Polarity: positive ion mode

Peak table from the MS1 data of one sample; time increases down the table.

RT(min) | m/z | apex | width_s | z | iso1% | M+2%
15.40 | 428.297 | 1.3e1 | 5 | - | - | -
15.41 | 618.589 | 6.0e1 | 6 | 1 | 55 | -
15.41 | 616.573 | 5.1e1 | 4 | - | - | -
15.41 | 591.552 | 4.4e1 | 5 | - | - | -
15.41 | 558.494 | 3.6e1 | 9 | - | - | -
15.41 | 468.448 | 3.3e1 | 4 | - | - | -
15.41 | 639.638 | 2.0e1 | 5 | - | - | -
15.41 | 720.742 | 1.6e1 | 4 | - | - | -
15.42 | 630.594 | 5.0e1 | 3 | - | - | -
15.42 | 674.657 | 3.6e1 | 8 | - | - | -
15.42 | 325.268 | 2.9e1 | 5 | - | - | -
15.42 | 513.512 | 2.7e1 | 10 | - | - | -
15.42 | 716.700 | 2.6e1 | 7 | - | - | -
15.42 | 612.533 | 2.1e1 | 6 | - | - | -
15.42 | 113.517 | 1.5e1 | 5 | - | - | -
15.42 | 632.594 | 6.5e1 | 5 | - | - | -
15.42 | 636.639 | 5.9e1 | 4 | - | - | -
15.42 | 624.627 | 5.8e1 | 8 | - | - | -
15.42 | 702.662 | 2.6e1 | 5 | - | - | -
15.42 | 470.472 | 2.6e1 | 5 | - | - | -
15.42 | 657.601 | 1.5e1 | 4 | - | - | -
15.43 | 608.603 | 6.5e1 | 19 | - | - | -
15.43 | 551.526 | 4.9e1 | 11 | - | - | -
15.43 | 672.623 | 3.9e1 | 9 | - | - | -
15.43 | 659.616 | 2.6e1 | 9 | - | - | -
15.43 | 456.447 | 1.9e1 | 5 | - | - | -
15.43 | 245.875 | 1.8e1 | 3 | - | - | -
15.43 | 471.467 | 1.6e1 | 5 | - | - | -
15.43 | 669.590 | 1.2e1 | 4 | - | - | -
15.44 | 334.307 | 4.2e1 | 3 | - | - | -
15.44 | 539.538 | 4.0e1 | 6 | - | - | -
15.44 | 635.605 | 3.0e1 | 5 | - | - | -
15.44 | 533.476 | 2.3e1 | 3 | - | - | -
15.44 | 100.956 | 2.3e1 | 23 | - | - | -
15.44 | 654.673 | 1.9e1 | 5 | - | - | -
15.44 | 695.735 | 1.6e1 | 4 | - | - | -
15.45 | 494.459 | 5.3e1 | 10 | - | - | -
15.45 | 413.276 | 3.1e1 | 9 | - | - | -
15.45 | 509.488 | 2.7e1 | 9 | - | - | -
15.45 | 521.488 | 2.2e1 | 3 | - | - | -
15.45 | 103.958 | 2.2e1 | 13 | - | - | -
15.45 | 703.670 | 1.9e1 | 5 | - | - | -
15.46 | 506.465 | 6.6e1 | 14 | - | - | -
15.46 | 496.477 | 6.5e1 | 4 | 1 | 33 | -
15.46 | 577.549 | 4.7e1 | 9 | - | - | -
15.46 | 674.647 | 4.0e1 | 11 | - | - | -
15.46 | 733.432 | 3.4e1 | 5 | - | - | -
15.46 | 637.637 | 3.4e1 | 6 | - | - | -
15.46 | 511.503 | 3.3e1 | 13 | - | - | -
15.46 | 647.616 | 3.3e1 | 8 | - | - | -
15.46 | 601.544 | 2.4e1 | 3 | - | - | -
15.46 | 597.618 | 2.4e1 | 4 | - | - | -
15.46 | 137.966 | 1.6e1 | 5 | - | - | -
15.47 | 634.617 | 6.8e1 | 12 | - | - | -
15.47 | 596.593 | 6.0e1 | 5 | - | - | -
15.47 | 603.554 | 3.5e1 | 6 | - | - | -
15.47 | 142.991 | 3.3e1 | 4 | - | - | -
15.47 | 527.526 | 2.6e1 | 7 | - | - | -
15.47 | 513.524 | 2.4e1 | 4 | - | - | -
15.47 | 705.682 | 1.8e1 | 6 | - | - | -
15.47 | 610.609 | 5.2e1 | 5 | - | - | -
15.47 | 113.960 | 1.3e1 | 7 | - | - | -
15.48 | 588.540 | 7.4e1 | 8 | - | - | -
15.48 | 115.966 | 3.8e1 | 4 | - | - | -
15.48 | 645.608 | 2.4e1 | 7 | - | - | -
15.48 | 704.687 | 2.2e1 | 6 | - | - | -
15.48 | 241.891 | 1.3e1 | 6 | - | - | -
15.49 | 636.625 | 6.4e1 | 3 | - | - | -
15.49 | 145.953 | 5.7e1 | 12 | - | - | -
15.49 | 146.980 | 4.0e1 | 12 | - | - | -
15.49 | 631.587 | 2.9e1 | 4 | - | - | -
15.49 | 684.624 | 2.6e1 | 7 | - | - | -
15.49 | 670.613 | 2.6e1 | 4 | - | - | -
15.49 | 504.453 | 2.0e1 | 6 | - | - | -
15.49 | 734.712 | 1.7e1 | 6 | - | - | -
15.49 | 519.453 | 1.3e1 | 5 | - | - | -
15.50 | 496.473 | 5.2e1 | 4 | - | - | -
15.50 | 563.521 | 4.2e1 | 4 | - | - | -
15.50 | 611.609 | 3.7e1 | 7 | - | - | -
15.50 | 688.670 | 3.1e1 | 5 | - | - | -
15.50 | 143.065 | 2.8e1 | 8 | - | - | -
15.50 | 571.497 | 1.9e1 | 5 | - | - | -
15.50 | 471.315 | 1.8e1 | 8 | - | - | -
15.51 | 534.496 | 7.5e1 | 41 | - | - | -
15.51 | 574.522 | 6.8e1 | 7 | - | - | -
15.51 | 506.470 | 5.1e1 | 4 | - | - | -
15.51 | 607.588 | 3.9e1 | 6 | - | - | -
15.51 | 678.676 | 3.7e1 | 7 | - | - | -
15.51 | 101.506 | 3.0e1 | 13 | - | - | -
15.51 | 544.472 | 2.9e1 | 10 | - | - | -
15.51 | 701.689 | 1.7e1 | 5 | - | - | -
15.51 | 481.464 | 1.5e1 | 6 | - | - | -
15.52 | 508.481 | 7.4e1 | 27 | - | - | -
15.52 | 618.581 | 7.1e1 | 7 | - | - | -
15.52 | 537.515 | 5.5e1 | 15 | - | - | -
15.52 | 650.653 | 5.4e1 | 9 | - | - | -
15.52 | 664.657 | 4.7e1 | 9 | - | - | -
15.52 | 572.516 | 4.7e1 | 9 | - | - | -
15.52 | 142.988 | 3.4e1 | 5 | - | - | -
15.52 | 115.964 | 3.3e1 | 16 | - | - | -
15.52 | 521.487 | 2.9e1 | 3 | - | - | -
15.52 | 680.690 | 2.8e1 | 7 | - | - | -
15.52 | 625.648 | 2.8e1 | 3 | - | - | -
15.52 | 673.639 | 2.6e1 | 3 | - | - | -
15.52 | 334.299 | 2.6e1 | 5 | - | - | -
15.52 | 245.876 | 1.9e1 | 3 | - | - | -
15.52 | 613.628 | 1.7e1 | 5 | - | - | -
15.53 | 577.553 | 4.6e1 | 3 | - | - | -
15.53 | 621.597 | 4.3e1 | 5 | - | - | -
15.53 | 607.576 | 4.2e1 | 8 | - | - | -
15.53 | 698.652 | 2.4e1 | 5 | - | - | -
15.53 | 495.467 | 2.1e1 | 5 | - | - | -
15.53 | 714.675 | 2.0e1 | 4 | - | - | -
15.53 | 640.657 | 1.8e1 | 5 | - | - | -
15.53 | 183.966 | 1.3e1 | 5 | - | - | -
15.53 | 512.513 | 6.6e1 | 18 | - | - | -
15.53 | 652.671 | 4.2e1 | 4 | - | - | -
15.53 | 617.572 | 3.8e1 | 6 | - | - | -
15.53 | 642.589 | 3.8e1 | 7 | - | - | -
15.53 | 511.495 | 3.0e1 | 4 | - | - | -
15.54 | 660.633 | 5.6e1 | 3 | 1 | 62 | -
15.54 | 635.617 | 4.7e1 | 5 | - | - | -
15.54 | 658.625 | 4.6e1 | 10 | - | - | -
15.54 | 666.669 | 3.7e1 | 5 | - | - | -
15.54 | 165.990 | 3.1e1 | 3 | - | - | -
15.54 | 718.697 | 2.1e1 | 8 | - | - | -
15.54 | 679.674 | 1.8e1 | 4 | - | - | -
15.55 | 546.497 | 6.7e1 | 16 | - | - | -
15.55 | 593.569 | 4.9e1 | 6 | - | - | -
15.55 | 688.651 | 4.0e1 | 3 | - | - | -
15.55 | 690.682 | 3.5e1 | 8 | - | - | -
15.55 | 702.680 | 3.2e1 | 5 | - | - | -
15.55 | 629.576 | 2.9e1 | 6 | - | - | -
15.56 | 620.604 | 7.3e1 | 7 | 1 | 58 | -
15.56 | 496.478 | 6.5e1 | 6 | - | - | -
15.56 | 630.587 | 6.1e1 | 9 | - | - | -
15.56 | 646.622 | 5.5e1 | 5 | - | - | -
15.56 | 692.692 | 4.0e1 | 5 | - | - | -
15.56 | 603.564 | 3.7e1 | 5 | - | - | -
15.56 | 243.880 | 3.3e1 | 6 | - | - | -
15.56 | 575.524 | 3.0e1 | 4 | - | - | -
15.56 | 668.589 | 2.2e1 | 4 | - | - | -
15.57 | 498.494 | 5.5e1 | 16 | 1 | 42 | -
15.57 | 674.648 | 5.2e1 | 6 | - | - | -
15.57 | 586.525 | 4.9e1 | 4 | - | - | -
15.57 | 223.990 | 3.9e1 | 10 | - | - | -
15.57 | 490.426 | 1.8e1 | 5 | - | - | -
15.57 | 711.654 | 1.2e1 | 4 | - | - | -
15.58 | 582.585 | 6.7e1 | 9 | - | - | -
15.58 | 662.648 | 6.0e1 | 16 | - | - | -
15.58 | 223.984 | 4.7e1 | 11 | - | - | -
15.58 | 641.583 | 2.7e1 | 7 | - | - | -
15.58 | 700.654 | 2.7e1 | 7 | - | - | -
15.58 | 470.470 | 2.6e1 | 6 | - | - | -
15.58 | 472.482 | 1.8e1 | 5 | - | - | -
15.58 | 421.325 | 1.1e1 | 4 | - | - | -
15.58 | 600.539 | 5.2e1 | 12 | - | - | -
15.58 | 676.654 | 3.6e1 | 7 | 1 | 67 | -
15.58 | 528.536 | 3.5e1 | 14 | - | - | -
15.58 | 492.453 | 3.4e1 | 10 | - | - | -
15.58 | 480.446 | 3.4e1 | 18 | - | - | -
15.58 | 794.567 | 3.1e1 | 6 | - | - | -
15.58 | 454.438 | 1.7e1 | 6 | - | - | -
15.58 | 502.428 | 1.5e1 | 4 | - | - | -
15.58 | 750.758 | 1.3e1 | 5 | - | - | -
15.59 | 141.979 | 6.9e1 | 4 | - | - | -
15.59 | 593.268 | 5.2e1 | 4 | - | - | -
15.59 | 628.587 | 3.7e1 | 5 | - | - | -
15.59 | 675.656 | 3.3e1 | 12 | - | - | -
15.59 | 511.511 | 2.9e1 | 4 | - | - | -
15.59 | 513.513 | 2.7e1 | 4 | - | - | -
15.59 | 497.497 | 2.2e1 | 6 | - | - | -
15.59 | 710.666 | 2.1e1 | 5 | - | - | -
15.59 | 399.315 | 1.2e1 | 5 | - | - | -
15.60 | 553.538 | 5.1e1 | 14 | - | - | -
15.60 | 688.668 | 4.3e1 | 6 | - | - | -
15.60 | 549.498 | 4.2e1 | 2 | - | - | -
15.60 | 605.568 | 4.2e1 | 6 | - | - | -
15.60 | 647.625 | 3.3e1 | 9 | - | - | -
15.60 | 654.583 | 2.9e1 | 3 | - | - | -
15.60 | 570.466 | 2.6e1 | 5 | - | - | -
15.60 | 726.690 | 2.4e1 | 4 | - | - | -
15.61 | 101.067 | 7.6e1 | 5 | - | - | -
15.61 | 633.596 | 3.8e1 | 4 | - | - | -
15.61 | 478.434 | 2.4e1 | 12 | - | - | -
15.62 | 637.623 | 4.3e1 | 4 | - | - | -
15.62 | 672.643 | 4.0e1 | 6 | - | - | -
15.62 | 527.529 | 3.2e1 | 7 | - | - | -
15.62 | 702.671 | 2.9e1 | 3 | - | - | -
15.62 | 245.884 | 1.7e1 | 4 | - | - | -
15.63 | 617.409 | 7.1e1 | 4 | - | - | -
15.63 | 110.016 | 2.4e1 | 13 | - | - | -
15.63 | 435.282 | 1.9e1 | 3 | - | - | -
15.64 | 510.500 | 7.5e1 | 7 | - | - | -
15.64 | 532.484 | 4.4e1 | 7 | - | - | -
15.64 | 553.547 | 4.4e1 | 6 | - | - | -
15.64 | 383.265 | 3.1e1 | 5 | - | - | -
15.64 | 560.510 | 7.0e1 | 17 | - | - | -
15.64 | 595.588 | 5.2e1 | 4 | - | - | -
15.64 | 701.670 | 2.2e1 | 11 | - | - | -
15.64 | 615.388 | 2.2e1 | 5 | - | - | -
15.64 | 559.492 | 2.0e1 | 5 | - | - | -
15.64 | 453.787 | 1.7e1 | 3 | - | - | -
15.65 | 565.546 | 5.8e1 | 33 | - | - | -
15.65 | 494.470 | 4.9e1 | 4 | - | - | -
15.65 | 186.976 | 3.8e1 | 4 | - | - | -
15.65 | 143.065 | 2.6e1 | 4 | - | - | -
15.65 | 729.687 | 1.6e1 | 4 | - | - | -
15.65 | 464.413 | 1.3e1 | 5 | - | - | -
15.66 | 140.993 | 6.5e1 | 19 | - | - | -
15.66 | 658.612 | 5.0e1 | 6 | - | - | -
15.66 | 678.672 | 3.7e1 | 3 | - | - | -
15.66 | 704.696 | 3.3e1 | 2 | - | - | -
15.66 | 470.458 | 2.8e1 | 8 | - | - | -
15.66 | 696.636 | 1.8e1 | 5 | - | - | -
15.66 | 114.014 | 1.6e1 | 9 | - | - | -
15.67 | 560.500 | 5.9e1 | 6 | - | - | -
15.67 | 579.554 | 5.6e1 | 8 | - | - | -
15.67 | 567.557 | 5.5e1 | 16 | - | - | -
15.67 | 614.550 | 4.9e1 | 8 | - | - | -
15.67 | 601.544 | 2.4e1 | 5 | - | - | -
15.67 | 101.506 | 1.8e1 | 20 | - | - | -
15.68 | 676.654 | 5.0e1 | 4 | - | - | -
15.68 | 804.532 | 3.3e1 | 8 | 1 | 55 | -
15.68 | 689.650 | 2.4e1 | 3 | - | - | -
15.69 | 607.584 | 5.4e1 | 12 | - | - | -
15.69 | 145.957 | 4.6e1 | 5 | - | - | -
15.69 | 665.658 | 3.3e1 | 5 | - | - | -
15.69 | 573.502 | 3.2e1 | 4 | - | - | -
15.69 | 789.663 | 2.4e1 | 4 | - | - | -
15.69 | 516.450 | 2.3e1 | 4 | - | - | -
15.69 | 679.696 | 2.3e1 | 6 | - | - | -
15.69 | 385.361 | 1.7e1 | 5 | - | - | -
15.69 | 100.956 | 1.2e1 | 6 | - | - | -
15.69 | 593.579 | 5.9e1 | 3 | - | - | -
15.69 | 672.625 | 4.9e1 | 4 | - | - | -
15.69 | 609.604 | 4.3e1 | 8 | - | - | -
15.69 | 682.613 | 3.2e1 | 4 | - | - | -
15.69 | 698.650 | 3.2e1 | 7 | - | - | -
15.69 | 408.337 | 2.9e1 | 9 | - | - | -
15.69 | 492.450 | 2.7e1 | 8 | - | - | -
15.69 | 165.990 | 2.6e1 | 8 | - | - | -
15.70 | 610.610 | 6.9e1 | 9 | - | - | -
15.70 | 572.516 | 5.3e1 | 5 | - | - | -
15.70 | 623.620 | 4.2e1 | 7 | - | - | -
15.70 | 589.528 | 4.2e1 | 4 | - | - | -
15.70 | 569.570 | 4.1e1 | 18 | - | - | -
15.70 | 525.509 | 3.8e1 | 9 | - | - | -
15.70 | 531.384 | 3.1e1 | 3 | - | - | -
15.70 | 470.466 | 2.6e1 | 4 | - | - | -
15.70 | 422.300 | 2.4e1 | 7 | - | - | -
15.70 | 641.567 | 2.1e1 | 5 | - | - | -
15.70 | 714.461 | 2.1e1 | 7 | - | - | -
15.71 | 616.569 | 6.9e1 | 7 | 1 | 55 | -
15.71 | 575.530 | 4.5e1 | 6 | - | - | -
15.71 | 573.390 | 3.7e1 | 5 | - | - | -
15.71 | 700.661 | 3.2e1 | 7 | - | - | -
15.71 | 668.604 | 3.0e1 | 8 | - | - | -
15.71 | 490.431 | 2.8e1 | 5 | - | - | -
15.71 | 545.337 | 2.0e1 | 3 | - | - | -
15.71 | 507.474 | 2.0e1 | 5 | - | - | -
15.72 | 634.625 | 7.3e1 | 13 | - | - | -
15.72 | 572.386 | 6.1e1 | 4 | - | - | -
15.72 | 600.547 | 4.9e1 | 6 | - | - | -
15.72 | 674.649 | 4.3e1 | 6 | - | - | -
15.72 | 583.576 | 3.6e1 | 6 | - | - | -
15.72 | 511.505 | 2.8e1 | 3 | - | - | -
15.72 | 265.957 | 2.3e1 | 4 | - | - | -
15.72 | 685.422 | 1.6e1 | 6 | - | - | -
15.73 | 648.631 | 6.9e1 | 26 | - | - | -
15.73 | 182.965 | 4.2e1 | 5 | - | - | -
15.73 | 556.570 | 4.1e1 | 7 | - | - | -
15.73 | 549.515 | 3.7e1 | 5 | - | - | -
15.73 | 158.965 | 3.5e1 | 17 | - | - | -
15.73 | 599.411 | 2.0e1 | 3 | - | - | -
15.73 | 712.690 | 2.0e1 | 2 | - | - | -
15.74 | 660.635 | 5.4e1 | 9 | 1 | 53 | -
15.74 | 542.549 | 5.3e1 | 6 | - | - | -
15.74 | 633.595 | 4.3e1 | 5 | - | - | -
15.74 | 603.559 | 4.1e1 | 7 | - | - | -
15.74 | 647.628 | 3.8e1 | 6 | - | - | -
15.74 | 143.068 | 3.2e1 | 12 | - | - | -
15.75 | 804.550 | 3.9e1 | 5 | - | - | -
15.75 | 454.430 | 2.4e1 | 10 | - | - | -
15.75 | 103.954 | 2.3e1 | 19 | - | - | -
15.75 | 493.450 | 1.8e1 | 4 | - | - | -
15.75 | 754.698 | 1.8e1 | 5 | - | - | -
15.75 | 526.526 | 7.4e1 | 9 | - | - | -
15.75 | 574.520 | 7.3e1 | 7 | - | - | -
15.75 | 783.561 | 5.8e1 | 10 | - | - | -
15.75 | 593.570 | 5.7e1 | 4 | - | - | -
15.75 | 638.638 | 5.5e1 | 4 | - | - | -
15.75 | 581.570 | 5.0e1 | 3 | - | - | -
15.75 | 226.948 | 4.7e1 | 10 | - | - | -
15.75 | 672.633 | 4.4e1 | 21 | - | - | -
15.75 | 146.981 | 4.1e1 | 19 | - | - | -
15.75 | 710.642 | 2.3e1 | 4 | - | - | -
15.75 | 466.421 | 2.1e1 | 5 | - | - | -
15.75 | 452.420 | 1.6e1 | 5 | - | - | -
15.76 | 567.565 | 6.0e1 | 8 | - | - | -
15.76 | 496.479 | 5.5e1 | 10 | - | - | -
15.76 | 532.476 | 4.8e1 | 5 | - | - | -
15.76 | 653.649 | 3.1e1 | 5 | - | - | -
15.76 | 699.639 | 2.5e1 | 7 | - | - | -
15.76 | 681.694 | 1.7e1 | 8 | - | - | -
15.77 | 614.559 | 5.9e1 | 9 | - | - | -
15.77 | 546.492 | 5.5e1 | 14 | - | - | -
15.77 | 494.465 | 4.7e1 | 19 | - | - | -
15.77 | 621.593 | 4.3e1 | 6 | - | - | -
15.77 | 528.531 | 3.3e1 | 5 | - | - | -
15.77 | 521.477 | 2.9e1 | 7 | - | - | -
15.77 | 696.631 | 2.6e1 | 5 | - | - | -
15.77 | 629.582 | 2.5e1 | 5 | - | - | -
15.78 | 642.591 | 4.9e1 | 12 | - | - | -
15.78 | 645.604 | 3.5e1 | 9 | - | - | -
15.78 | 115.961 | 2.4e1 | 4 | - | - | -
15.79 | 610.613 | 6.8e1 | 6 | 1 | 49 | -
15.79 | 560.513 | 6.2e1 | 7 | - | - | -
15.79 | 674.420 | 2.4e1 | 4 | - | - | -
15.79 | 483.465 | 1.8e1 | 6 | - | - | -
15.79 | 964.583 | 1.3e1 | 7 | - | - | -
15.80 | 623.616 | 5.0e1 | 3 | - | - | -
15.80 | 575.529 | 4.8e1 | 4 | - | - | -
15.80 | 690.672 | 4.5e1 | 10 | - | - | -
15.80 | 587.526 | 3.5e1 | 14 | - | - | -
15.80 | 523.488 | 3.4e1 | 5 | - | - | -
15.80 | 495.468 | 2.1e1 | 7 | - | - | -
15.80 | 678.679 | 5.4e1 | 10 | - | - | -
15.80 | 975.559 | 4.3e1 | 3 | - | - | -
15.80 | 223.988 | 3.5e1 | 6 | - | - | -
15.80 | 615.549 | 3.2e1 | 9 | - | - | -
15.80 | 976.548 | 2.7e1 | 4 | - | - | -
15.81 | 630.591 | 6.5e1 | 6 | 1 | 58 | -
15.81 | 644.598 | 6.3e1 | 6 | - | - | -
15.81 | 577.544 | 4.8e1 | 3 | - | - | -
15.81 | 511.496 | 3.5e1 | 8 | - | - | -
15.81 | 547.488 | 2.8e1 | 13 | - | - | -
15.81 | 517.120 | 1.4e1 | 4 | - | - | -
15.81 | 421.337 | 1.4e1 | 5 | - | - | -
15.81 | 663.437 | 1.4e1 | 4 | - | - | -
15.82 | 660.634 | 6.8e1 | 11 | - | - | -
15.82 | 560.506 | 6.2e1 | 6 | - | - | -
15.82 | 804.533 | 5.1e1 | 3 | - | - | -
15.82 | 635.618 | 4.5e1 | 17 | - | - | -
15.82 | 663.647 | 4.3e1 | 15 | - | - | -
15.82 | 805.553 | 3.2e1 | 4 | - | - | -
15.82 | 514.510 | 2.6e1 | 4 | - | - | -
15.82 | 497.488 | 2.1e1 | 7 | - | - | -
15.83 | 646.617 | 7.2e1 | 12 | - | - | -
15.83 | 605.580 | 5.4e1 | 8 | - | - | -
15.83 | 619.585 | 5.0e1 | 20 | - | - | -
15.83 | 656.604 | 4.4e1 | 12 | 1 | 60 | -
15.83 | 484.480 | 4.0e1 | 7 | - | - | -
15.83 | 700.661 | 3.6e1 | 14 | - | - | -
15.83 | 145.954 | 3.3e1 | 14 | - | - | -
15.83 | 698.641 | 2.9e1 | 4 | - | - | -
15.83 | 886.549 | 2.0e1 | 7 | - | - | -
15.84 | 674.642 | 5.3e1 | 6 | - | - | -
15.84 | 684.619 | 3.7e1 | 6 | - | - | -
15.84 | 486.499 | 2.3e1 | 10 | - | - | -
15.85 | 558.498 | 3.8e1 | 4 | - | - | -
15.85 | 573.500 | 3.0e1 | 5 | - | - | -
15.85 | 480.453 | 2.9e1 | 6 | - | - | -
15.85 | 570.484 | 2.9e1 | 10 | - | - | -
15.85 | 679.671 | 2.6e1 | 3 | - | - | -
15.85 | 457.331 | 1.2e1 | 6 | - | - | -
15.86 | 567.553 | 5.8e1 | 10 | - | - | -
15.86 | 603.561 | 5.5e1 | 2 | - | - | -
15.86 | 693.667 | 1.8e1 | 4 | - | - | -
15.86 | 144.980 | 7.0e1 | 29 | - | - | -
15.86 | 664.657 | 6.8e1 | 6 | - | - | -
15.86 | 591.556 | 6.2e1 | 6 | - | - | -
15.86 | 551.524 | 6.0e1 | 6 | - | - | -
15.86 | 783.566 | 5.7e1 | 8 | - | - | -
15.86 | 642.575 | 5.5e1 | 9 | - | - | -
15.86 | 637.633 | 4.7e1 | 12 | - | - | -
15.86 | 525.513 | 4.5e1 | 8 | - | - | -
15.86 | 541.544 | 3.7e1 | 5 | - | - | -
15.86 | 143.064 | 3.4e1 | 5 | - | - | -
15.86 | 478.442 | 1.8e1 | 5 | - | - | -
15.87 | 694.703 | 4.2e1 | 7 | - | - | -
15.87 | 506.458 | 3.9e1 | 4 | - | - | -
15.87 | 583.592 | 3.9e1 | 8 | - | - | -
15.87 | 427.319 | 2.5e1 | 4 | - | - | -
15.88 | 520.479 | 5.7e1 | 30 | - | - | -
15.88 | 607.594 | 5.6e1 | 7 | - | - | -
15.88 | 676.667 | 5.6e1 | 6 | - | - | -
15.88 | 932.621 | 5.0e1 | 6 | - | - | -
15.88 | 690.684 | 4.6e1 | 9 | 1 | 65 | -
15.88 | 547.498 | 2.3e1 | 4 | - | - | -
15.88 | 911.521 | 1.7e1 | 4 | - | - | -
15.88 | 186.145 | 1.4e1 | 8 | - | - | -
15.88 | 976.557 | 1.3e1 | 3 | - | - | -
15.89 | 617.573 | 5.1e1 | 8 | - | - | -
15.89 | 146.977 | 4.4e1 | 23 | - | - | -
15.89 | 485.342 | 3.8e1 | 10 | - | - | -
15.89 | 523.499 | 3.7e1 | 5 | - | - | -
15.89 | 500.499 | 2.8e1 | 17 | - | - | -
15.89 | 598.620 | 2.8e1 | 6 | - | - | -
15.89 | 103.956 | 2.4e1 | 12 | - | - | -
